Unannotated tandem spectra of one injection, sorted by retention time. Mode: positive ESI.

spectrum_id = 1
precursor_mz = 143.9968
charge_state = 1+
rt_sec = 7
(84.9598,100),
(97.0076,7),
(102.9482,4),
(102.9702,19),
(120.0236,23),
(120.9809,6),
(122.0192,21)

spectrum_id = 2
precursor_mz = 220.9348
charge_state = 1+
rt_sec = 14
(55.9738,4),
(62.9822,10),
(74.9150,4),
(87.9774,26),
(90.9766,100),
(109.8883,5),
(159.0510,24),
(177.0610,95),
(178.0651,7),
(203.0402,9)

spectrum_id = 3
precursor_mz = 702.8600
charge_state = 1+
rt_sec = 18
(90.9766,46),
(158.9641,51),
(226.9516,100),
(294.9402,2),
(362.9274,14)

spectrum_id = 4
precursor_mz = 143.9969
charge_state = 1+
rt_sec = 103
(84.9598,100),
(97.0078,8),
(102.9702,16),
(120.0237,26),
(120.9807,7),
(121.9662,4),
(122.0192,31)

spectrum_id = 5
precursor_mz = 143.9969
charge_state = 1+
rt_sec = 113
(84.9598,100),
(86.0966,2),
(97.0077,10),
(102.0130,3),
(102.9702,17),
(120.0236,36),
(120.9810,9),
(122.0191,33)

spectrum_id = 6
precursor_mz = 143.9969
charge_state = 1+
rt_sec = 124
(84.9598,100),
(86.0969,6),
(97.0080,5),
(102.9703,19),
(120.0236,23),
(120.9811,6),
(121.9660,2),
(122.0193,33)

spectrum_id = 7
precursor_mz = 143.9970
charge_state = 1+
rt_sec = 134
(56.9653,3),
(60.9581,2),
(72.0810,2),
(84.9598,100),
(86.0966,8),
(97.0075,15),
(102.0130,6),
(102.9702,19),
(120.0236,38),
(120.9807,6),
(121.9662,7),
(122.0192,43)

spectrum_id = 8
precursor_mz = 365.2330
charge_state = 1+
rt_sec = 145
(64.0659,6),
(70.0652,8),
(86.0964,11),
(99.0745,7),
(111.9922,8),
(129.1025,11),
(199.9180,7),
(273.8261,7),
(317.2136,10),
(365.2321,100)

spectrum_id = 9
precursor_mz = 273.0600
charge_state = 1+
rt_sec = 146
(56.0768,5),
(70.0653,5),
(202.0606,13),
(209.1075,8),
(246.0520,13),
(255.1139,28),
(273.0614,100)

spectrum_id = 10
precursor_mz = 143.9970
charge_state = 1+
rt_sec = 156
(60.9581,2),
(78.9972,3),
(84.9598,100),
(86.0965,7),
(97.0077,13),
(102.0130,3),
(102.9703,16),
(120.0236,45),
(120.9810,3),
(121.9660,9),
(122.0192,50)

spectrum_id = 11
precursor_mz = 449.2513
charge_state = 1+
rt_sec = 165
(61.9328,5),
(66.0471,4),
(70.0652,6),
(84.0807,5),
(86.0966,11),
(110.0714,6),
(129.1024,5),
(148.8176,4),
(148.9676,4),
(403.7964,5),
(431.2402,10),
(433.1241,5),
(449.2509,100)

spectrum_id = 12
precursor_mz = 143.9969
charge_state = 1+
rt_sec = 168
(56.9653,2),
(78.9973,3),
(84.9598,100),
(86.0965,11),
(97.0079,13),
(102.0130,4),
(102.9703,16),
(120.0236,42),
(120.9655,2),
(120.9809,7),
(121.9661,8),
(122.0193,54)

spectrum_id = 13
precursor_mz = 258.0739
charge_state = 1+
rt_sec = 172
(54.9235,6),
(80.0864,6),
(83.9378,7),
(140.0684,37),
(186.1024,42),
(214.0981,14),
(258.0736,100)

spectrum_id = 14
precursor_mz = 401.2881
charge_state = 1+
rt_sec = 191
(72.0809,12),
(86.0966,13),
(90.9019,7),
(203.9285,7),
(401.2881,100)

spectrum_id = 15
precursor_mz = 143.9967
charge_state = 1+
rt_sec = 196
(56.9653,2),
(60.9581,9),
(62.9295,2),
(78.9970,7),
(79.0183,2),
(84.9598,100),
(88.0232,2),
(97.0074,19),
(102.0123,2),
(102.9702,19),
(103.0540,4),
(117.0697,14),
(120.0235,50),
(120.9806,4),
(121.9662,17),
(122.0192,63)

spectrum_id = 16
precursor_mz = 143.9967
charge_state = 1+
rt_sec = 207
(60.9581,4),
(71.9521,2),
(78.9974,2),
(79.0179,7),
(84.9597,100),
(97.0073,15),
(102.0128,2),
(102.9700,13),
(120.0235,48),
(121.9661,21),
(122.0191,57)

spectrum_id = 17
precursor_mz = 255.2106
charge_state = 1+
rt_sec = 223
(62.8992,5),
(84.9599,9),
(86.0965,9),
(95.0856,9),
(105.0700,9),
(121.1005,6),
(135.1162,6),
(145.1014,7),
(161.1319,6),
(176.9386,7),
(204.9325,12),
(232.9279,10),
(255.2104,100)

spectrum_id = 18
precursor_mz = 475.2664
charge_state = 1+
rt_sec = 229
(60.9090,5),
(122.0712,100),
(153.8311,5),
(180.1016,8),
(249.1341,12),
(348.4233,6),
(351.7882,6),
(475.2659,49)

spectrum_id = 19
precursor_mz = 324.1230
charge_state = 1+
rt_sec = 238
(56.9652,4),
(213.0185,6),
(231.0287,21),
(249.0385,10),
(301.1064,43),
(319.1174,100),
(320.1210,8),
(324.1229,4)

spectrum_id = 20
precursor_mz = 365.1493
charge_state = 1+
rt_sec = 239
(213.0187,4),
(231.0293,11),
(249.0393,4),
(272.0177,7),
(301.1065,34),
(319.1174,100),
(320.1197,5),
(324.1229,16),
(342.0955,5),
(342.1333,26)

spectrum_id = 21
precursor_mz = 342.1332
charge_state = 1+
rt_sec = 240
(56.9652,4),
(180.1809,3),
(231.0282,4),
(236.0581,4),
(249.0406,5),
(252.8699,4),
(254.0703,5),
(301.1058,30),
(319.1176,100),
(324.1230,16),
(342.1328,21)

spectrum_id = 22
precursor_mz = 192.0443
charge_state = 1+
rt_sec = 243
(56.9652,21),
(83.9757,7),
(169.0284,53),
(187.0389,100)

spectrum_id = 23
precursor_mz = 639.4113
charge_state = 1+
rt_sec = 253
(214.1113,10),
(232.1219,44),
(233.1257,2),
(250.1324,16),
(257.1168,7),
(275.1274,29),
(293.1381,4),
(353.2472,19),
(371.2581,100),
(372.2609,12),
(389.2683,20),
(390.2704,3),
(394.2738,2),
(396.2532,7),
(414.2632,10),
(439.2584,23),
(440.2615,2),
(457.2688,3)

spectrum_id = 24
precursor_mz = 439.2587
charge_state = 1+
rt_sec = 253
(71.0859,2),
(214.1111,17),
(232.1221,100),
(233.1249,5),
(250.1324,32),
(257.1170,9),
(275.1275,38),
(293.1372,6),
(353.2474,17),
(371.2583,89),
(372.2604,8),
(389.2686,21),
(414.2657,3),
(439.2616,3)

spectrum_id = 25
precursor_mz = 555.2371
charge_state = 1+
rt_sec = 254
(62.9821,30),
(77.9258,3),
(87.9770,9),
(102.9741,9),
(105.0035,100),
(126.8703,2),
(127.9696,34),
(144.9956,5),
(187.0179,27),
(243.0934,5),
(246.1070,3),
(285.1164,10),
(286.0995,44),
(289.1130,23),
(311.0947,89),
(312.0973,4),
(329.1053,9),
(408.7840,2)

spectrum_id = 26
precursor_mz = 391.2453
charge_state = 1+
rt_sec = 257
(171.9565,7),
(373.1953,14),
(386.1584,9),
(391.2478,100)

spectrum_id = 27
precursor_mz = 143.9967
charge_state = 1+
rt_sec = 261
(56.9653,4),
(60.9581,13),
(62.9294,11),
(70.0129,3),
(78.9969,4),
(79.0180,23),
(84.9597,100),
(88.0231,9),
(97.0075,17),
(102.9701,14),
(103.0542,4),
(103.9552,3),
(120.0235,42),
(120.9652,3),
(120.9805,4),
(121.9660,51),
(122.0191,79),
(128.0622,3)

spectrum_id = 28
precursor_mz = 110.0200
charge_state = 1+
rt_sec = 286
(67.0546,14),
(72.9376,5),
(77.9990,11),
(81.0703,4),
(86.0066,4),
(87.0041,100),
(90.9480,2),
(96.0093,12)

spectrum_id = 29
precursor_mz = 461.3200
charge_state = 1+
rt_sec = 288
(75.0266,37),
(92.0529,8),
(226.9146,4),
(227.1448,6),
(282.2241,4),
(317.2258,7),
(335.2370,15),
(461.3253,100)

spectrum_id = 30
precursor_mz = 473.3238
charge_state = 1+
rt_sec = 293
(81.9341,5),
(162.1821,6),
(217.2280,6),
(345.9513,5),
(373.2044,5),
(382.0430,5),
(391.2179,6),
(409.2259,47),
(427.2372,100),
(428.2405,6),
(450.2528,6),
(473.3217,68)

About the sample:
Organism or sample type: Rattus norvegicus
Instrument: Q Exactive
This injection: material: cecum; extract: 50% MeOH; method: C18 reverse phase, positive mode, Q Exactive; setting: site NY
Title: CMI - SEED - Cecum Metabolomics
